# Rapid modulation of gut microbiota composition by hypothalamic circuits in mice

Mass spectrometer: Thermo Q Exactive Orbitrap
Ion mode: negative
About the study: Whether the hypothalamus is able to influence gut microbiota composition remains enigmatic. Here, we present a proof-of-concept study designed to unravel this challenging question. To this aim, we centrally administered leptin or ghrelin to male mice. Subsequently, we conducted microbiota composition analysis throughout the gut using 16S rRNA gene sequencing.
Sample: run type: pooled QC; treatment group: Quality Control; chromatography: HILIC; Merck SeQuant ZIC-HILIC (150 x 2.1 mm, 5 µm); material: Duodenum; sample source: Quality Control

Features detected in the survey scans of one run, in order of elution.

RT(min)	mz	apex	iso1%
1.82	275.0350	2.9e5	-
1.82	169.0517	2.8e5	-
1.82	275.0233	2.6e5	-
1.82	492.2781	2.5e5	-
1.82	73.0286	1.4e5	-
1.87	462.2860	8.7e5	-
1.87	152.9875	7.8e5	-
1.87	293.0158	7.4e5	-
1.87	413.1819	6.9e5	-
1.87	366.1018	6.2e5	-
1.87	389.0912	6.2e5	-
1.87	527.2676	4.4e5	-
1.87	480.2791	4.2e5	33
1.87	418.2272	2.7e5	25
1.87	374.1647	2.6e5	-
1.87	276.0183	1.6e5	-
1.87	171.0310	1.3e5	-
1.87	138.9718	9.4e4	-
1.87	84.9912	9.0e4	-
1.87	212.9903	7.7e4	-
1.93	175.0257	9.1e5	-
1.93	151.0444	6.7e5	-
1.93	545.2779	4.2e5	-
1.93	416.2112	4.1e5	33
1.93	362.1644	3.4e5	-
1.93	317.0338	3.4e5	-
1.93	543.2626	2.2e5	-
1.93	259.0223	1.8e5	-
1.93	360.1850	1.5e5	-
1.93	476.2472	1.4e5	-
1.93	91.9909	1.1e5	-
1.93	387.1681	7.4e4	-
1.93	392.2115	7.2e4	-
1.98	360.1486	5.7e5	21
1.98	180.8798	4.1e5	-
1.98	165.0427	1.4e5	-
2.04	235.0649	7.8e5	-
2.04	291.0357	4.8e5	-
2.04	390.1593	2.5e5	-
2.04	378.1597	1.7e5	-
2.09	124.9892	9.1e5	-
2.09	290.0516	7.8e5	-
2.09	334.9755	5.9e5	-
2.09	478.3175	3.4e5	29
2.09	182.9979	2.9e5	-
2.09	157.0151	2.8e5	-
2.09	297.0716	2.7e5	-
2.09	60.2541	2.6e5	-
2.09	74.0249	2.4e5	-
2.09	101.0254	2.3e5	-
2.09	265.0449	1.9e5	-
2.09	247.0757	1.8e5	-
2.09	525.2519	1.6e5	-
2.09	383.1711	1.6e5	-
2.09	366.9395	1.2e5	-
2.09	94.0054	1.2e5	-
2.09	302.9492	1.2e5	-
2.09	862.6636	1.1e5	-
2.09	259.0042	1.1e5	-
2.09	114.9914	8.5e4	-
2.09	122.0010	7.5e4	-
2.09	191.0106	7.1e4	-
2.09	414.1961	6.1e4	-
2.09	110.0009	5.4e4	-
2.15	367.0871	6.3e5	-
2.15	442.2306	3.4e5	-
2.15	339.0935	2.2e5	-
2.15	155.8753	1.9e5	-
2.15	300.9524	1.5e5	-
2.15	352.1258	1.2e5	-
2.15	336.9723	1.1e5	-
2.15	157.8732	1.0e5	-
2.20	865.5056	8.7e5	48
2.20	464.3019	5.0e5	-
2.20	224.0569	4.7e5	-
2.20	631.3501	4.2e5	27
2.20	841.5054	1.9e5	-
2.20	73.9708	1.1e5	-
2.20	239.0597	9.9e4	-
2.20	223.0465	6.7e4	-
2.26	68.9958	9.5e5	-
2.26	181.0516	9.4e5	-
2.26	491.2285	7.3e5	-
2.26	349.0026	6.7e5	-
2.26	203.9979	5.3e5	-
2.26	272.1250	4.2e5	-
2.26	182.9822	3.2e5	-
2.26	549.2696	3.0e5	-
2.26	531.2991	1.6e5	-
2.26	229.0096	6.7e4	-
2.31	376.1439	7.8e5	22
2.31	381.2285	4.3e5	-
2.31	202.0730	3.8e5	-
2.31	330.1672	3.4e5	-
2.31	249.0076	3.2e5	-
2.31	356.1541	3.1e5	-
2.31	442.1908	2.8e5	-
2.31	454.2671	2.4e5	-
2.31	366.1440	2.2e5	-
2.31	117.0570	1.9e5	-
2.31	515.3048	1.7e5	43
2.31	209.0133	1.5e5	-
2.31	397.2459	1.3e5	-
2.31	645.3298	1.2e5	-
2.31	427.2344	1.1e5	-
2.31	318.1023	1.0e5	-
2.31	384.1486	6.9e4	-
2.31	138.0321	6.9e4	-
2.36	146.0471	9.3e5	-
2.36	253.0177	7.8e5	-
2.36	273.0380	6.1e5	-
2.36	347.1352	5.7e5	-
2.36	390.1959	5.3e5	18
2.36	289.0201	5.0e5	-
2.36	150.9815	4.8e5	-
2.36	132.8691	4.5e5	-
2.36	229.1196	4.0e5	-
2.36	115.0085	3.8e5	-
2.36	298.9996	3.4e5	-
2.36	374.1282	3.1e5	-
2.36	321.0460	2.8e5	-
2.36	295.0495	2.7e5	-
2.36	275.0706	2.6e5	-
2.36	245.1145	2.4e5	-
2.36	229.0542	2.3e5	-
2.36	191.0208	1.6e5	-
2.36	369.0652	1.6e5	-
2.36	79.9567	1.5e5	-
2.36	183.0053	1.5e5	-
2.36	152.9786	1.3e5	-
2.36	173.0466	1.3e5	-
2.36	364.0865	6.9e4	-
2.42	276.0725	8.0e5	-
2.42	179.0359	6.7e5	-
2.42	431.2291	5.7e5	24
2.42	503.2130	5.0e5	-
2.42	540.3360	4.1e5	40
2.42	793.5055	3.8e5	43
2.42	178.0004	3.2e5	-
2.42	242.9470	3.1e5	-
2.42	495.2237	3.0e5	35
2.42	376.1801	2.3e5	-
2.42	417.2140	2.3e5	-
2.42	244.9439	2.0e5	-
2.42	795.5203	1.5e5	-
2.42	169.0153	1.5e5	-
2.42	174.0781	1.5e5	-
2.42	439.0708	1.3e5	-
2.42	373.1513	1.2e5	-
2.42	118.9054	1.0e5	-
2.42	165.0315	7.8e4	-
2.42	118.0173	7.5e4	-
2.42	156.0063	7.2e4	-
2.42	187.0986	6.8e4	-
2.42	118.0523	6.0e4	-
2.42	286.0416	5.5e4	-
2.42	162.8953	5.2e4	-
2.47	197.9762	6.4e5	-
2.47	178.9666	3.9e5	-
2.47	203.0205	3.8e5	-
2.47	463.1545	2.8e5	-
2.47	357.1781	2.3e5	-
2.47	293.0512	1.8e5	-
2.47	451.1983	1.5e5	-
2.47	149.0479	1.1e5	-
2.47	411.2026	6.9e4	-
2.53	68.9958	9.0e5	-
2.53	379.1391	7.7e5	-
2.53	334.1331	5.5e5	-
2.53	182.9809	2.6e5	-
2.53	271.0046	2.2e5	-
2.53	413.2185	2.1e5	-
2.53	445.2082	1.7e5	-
2.53	840.4487	1.6e5	-
2.53	138.0209	8.6e4	-
2.53	136.0528	5.0e4	-
2.53	91.0133	3.5e4	-
2.58	771.5199	7.3e5	49
2.58	273.0377	7.1e5	-
2.58	133.0155	6.5e5	-
2.58	538.3198	5.9e5	37
2.58	207.0515	5.6e5	-
2.58	401.2043	5.2e5	-
2.58	199.0199	4.7e5	-
2.58	179.0030	4.6e5	-
2.58	142.0521	4.2e5	-
2.58	251.0595	4.2e5	-
2.58	83.0255	4.1e5	-
2.58	80.9655	4.0e5	-
2.58	169.0516	4.0e5	-
2.58	427.1975	3.2e5	-
2.58	545.2778	3.2e5	-
2.58	105.0205	2.9e5	-
2.58	181.0186	2.6e5	-
2.58	368.1176	2.5e5	-
2.58	221.0307	2.3e5	-
2.58	134.8663	2.3e5	-
2.58	259.0225	2.1e5	-
2.58	145.0630	2.0e5	-
2.58	386.1646	2.0e5	-
2.58	102.0207	2.0e5	-
2.58	285.0071	1.7e5	-
2.58	441.2135	1.5e5	-
2.58	177.0414	1.4e5	-
2.58	767.4922	1.4e5	-
2.58	115.0413	1.4e5	-
2.58	144.0678	1.3e5	-
2.58	552.2987	1.2e5	-
2.58	116.9085	1.1e5	-
2.58	391.2704	1.1e5	-
2.58	607.3490	1.0e5	-
2.58	136.8643	9.9e4	-
2.58	69.0094	9.5e4	-
2.58	311.1687	9.3e4	-
2.58	346.1335	8.9e4	-
2.58	177.0236	8.9e4	-
2.58	284.0268	8.7e4	-
2.58	100.9346	8.5e4	-
2.58	409.0604	7.9e4	-
2.58	114.0210	7.8e4	-
2.58	220.9629	7.2e4	-
2.58	404.1752	6.8e4	-
2.58	140.0114	6.7e4	-
2.58	160.8981	6.5e4	-
2.58	195.0341	5.5e4	-
2.64	223.0650	9.4e5	-
2.64	154.9998	8.8e5	-
2.64	190.0188	8.8e5	-
2.64	168.0676	7.6e5	-
2.64	290.1066	7.2e5	-
2.64	165.0237	6.5e5	9
2.64	223.0498	6.3e5	-
2.64	352.1222	5.3e5	17
2.64	193.0512	4.8e5	-
2.64	510.2888	4.4e5	19
2.64	130.9312	4.4e5	-
2.64	513.2518	4.0e5	-
2.64	390.1594	3.7e5	-
2.64	529.2832	3.5e5	28
2.64	245.9842	3.2e5	-
2.64	254.0154	3.1e5	-
2.64	128.0189	3.1e5	-
2.64	84.0096	2.9e5	-
2.64	647.3446	2.8e5	35
2.64	492.2423	2.7e5	36
2.64	137.0467	2.3e5	-
2.64	408.1336	2.2e5	-
2.64	82.9465	2.2e5	-
2.64	144.9246	2.1e5	-
2.64	723.4987	2.0e5	-
2.64	727.5296	1.9e5	-
2.64	348.1491	1.9e5	-
2.64	237.0442	1.9e5	-
2.64	139.0049	1.8e5	-
2.64	163.0412	1.6e5	-
2.64	403.1980	1.5e5	-
2.64	265.1477	1.5e5	-
2.64	124.0715	1.4e5	-
2.64	274.0864	1.4e5	-
2.64	237.0255	1.4e5	-
2.64	84.9436	1.3e5	-
2.64	137.0369	1.2e5	-
2.64	144.9930	1.2e5	-
2.64	72.9933	1.2e5	-
2.64	159.0674	9.6e4	-
2.64	203.0568	9.3e4	-
2.64	316.1514	9.0e4	-
2.64	292.1223	8.8e4	-
2.64	609.3660	8.8e4	-
2.64	235.0650	8.6e4	-
2.64	369.2145	7.9e4	-
2.64	140.0366	7.2e4	-
2.64	137.0005	5.9e4	-
2.64	509.2389	5.4e4	-
2.64	217.0657	4.5e4	-
2.69	129.0400	6.6e5	-
2.69	246.9919	6.3e5	-
2.69	250.0680	3.5e5	-
2.69	206.9974	2.8e5	-
2.69	244.0463	1.8e5	-
2.74	419.2289	3.1e5	-
2.74	293.0779	2.0e5	-
2.74	188.0572	1.9e5	-
2.74	90.9810	1.4e5	-
2.74	187.0259	1.1e5	-
2.74	431.1927	1.0e5	-
2.80	134.0506	6.3e5	-
2.80	257.0780	3.8e5	-
2.80	164.0132	3.7e5	-
2.80	138.0573	2.9e5	-
2.80	308.0987	2.6e5	-
2.80	414.1994	2.0e5	-
2.80	507.2232	2.0e5	-
2.80	128.0318	1.9e5	-
2.80	128.0417	1.5e5	-
2.80	174.0418	1.3e5	-
2.80	244.0287	1.3e5	-
2.80	166.0101	1.2e5	-
2.80	471.2420	1.1e5	-
2.80	128.0407	9.7e4	-
2.80	129.0337	9.4e4	-
2.80	312.0312	6.8e4	-
2.80	688.3035	6.6e4	-
2.80	171.0786	3.6e4	-
2.85	86.0001	9.7e5	-
2.85	68.9958	9.3e5	-
2.85	261.0072	7.9e5	9
2.85	190.0730	7.5e5	-
2.85	215.1042	5.6e5	-
2.85	175.0258	4.5e5	-
2.85	443.1923	3.9e5	27
2.85	191.0320	1.6e5	-
2.85	699.4980	1.4e5	55
2.85	276.0546	1.2e5	-
2.85	254.0492	1.1e5	-
2.85	487.2371	7.2e4	-
2.85	322.1331	6.2e4	-
2.85	314.1722	5.5e4	-
2.85	115.9220	4.1e4	-
2.91	328.1879	7.2e5	25
2.91	103.0047	7.0e5	-
2.91	321.0949	4.6e5	-
2.91	320.1173	2.4e5	-
2.91	336.1486	2.2e5	-
2.91	509.2751	2.1e5	-
2.91	401.1819	1.9e5	-
2.91	229.0064	1.8e5	-
2.91	429.1770	1.5e5	-
2.91	335.0231	9.4e4	-
2.91	427.1075	7.8e4	-
2.91	287.0075	6.8e4	-
2.91	366.0869	6.1e4	-
2.91	271.0472	4.1e4	-
2.91	125.0368	3.7e4	-
2.91	264.0909	3.7e4	-
2.96	68.9955	8.9e5	-
2.96	278.1067	4.8e5	12
2.96	75.0090	3.1e5	-
2.96	222.0268	6.8e4	-
2.96	162.8403	5.2e4	-
2.96	201.0888	4.7e4	-
2.96	160.8431	4.5e4	-
2.96	327.2332	3.7e4	-
2.96	135.0213	3.2e4	-
3.02	159.0310	9.2e5	-
3.02	162.0572	7.6e5	-
3.02	182.9821	3.8e5	-
3.02	193.0361	2.9e5	-
3.02	135.0326	2.6e5	-
3.02	267.0751	2.5e5	-
3.02	228.9826	1.9e5	-
3.02	273.1089	1.8e5	-
3.02	147.0310	1.8e5	-
3.02	441.1768	1.5e5	-
3.02	390.1233	6.0e4	-
3.07	343.0820	9.1e5	-
3.07	719.3240	3.0e5	-
3.07	359.0110	2.9e5	-
3.07	133.9930	2.3e5	-
3.07	197.9907	2.0e5	-
3.07	479.1925	8.7e4	-
3.07	109.0420	5.2e4	-
3.07	91.0143	4.6e4	-
3.07	145.0631	4.1e4	-
3.07	219.9926	3.6e4	-
3.07	149.9894	3.2e4	-
3.12	303.0027	3.7e5	-
3.12	624.2542	2.3e5	30
3.12	110.9730	2.0e5	-
3.12	79.9576	1.9e5	-
3.12	153.0204	1.1e5	-
3.12	110.9719	9.6e4	-
3.12	317.0185	8.9e4	-
3.12	387.1667	4.1e4	-
3.18	316.7393	4.6e5	-
3.18	318.9321	4.1e5	-
3.18	318.7374	2.2e5	-
3.18	509.2386	5.4e4	-
3.23	136.9925	1.1e5	-
3.23	433.2077	9.3e4	-
3.28	261.0072	9.4e5	-
3.28	224.8039	5.0e5	-
3.28	128.3212	2.9e5	-
3.28	80.9654	1.3e5	-
3.28	485.2211	1.3e5	-
3.28	126.0210	7.2e4	-
3.28	167.0360	7.2e4	-
3.28	174.0239	6.9e4	-
3.28	271.9026	6.5e4	-
3.28	191.9947	6.0e4	-
3.28	85.0048	5.8e4	-
3.34	320.1174	8.4e5	-
3.34	545.2770	7.1e5	37
3.34	501.2885	6.9e5	-
3.34	154.9997	6.1e5	-
3.34	528.2629	6.0e5	-
3.34	216.9816	5.7e5	-
3.34	245.9841	4.4e5	-
3.34	527.2673	4.1e5	-
3.34	91.9911	4.0e5	-
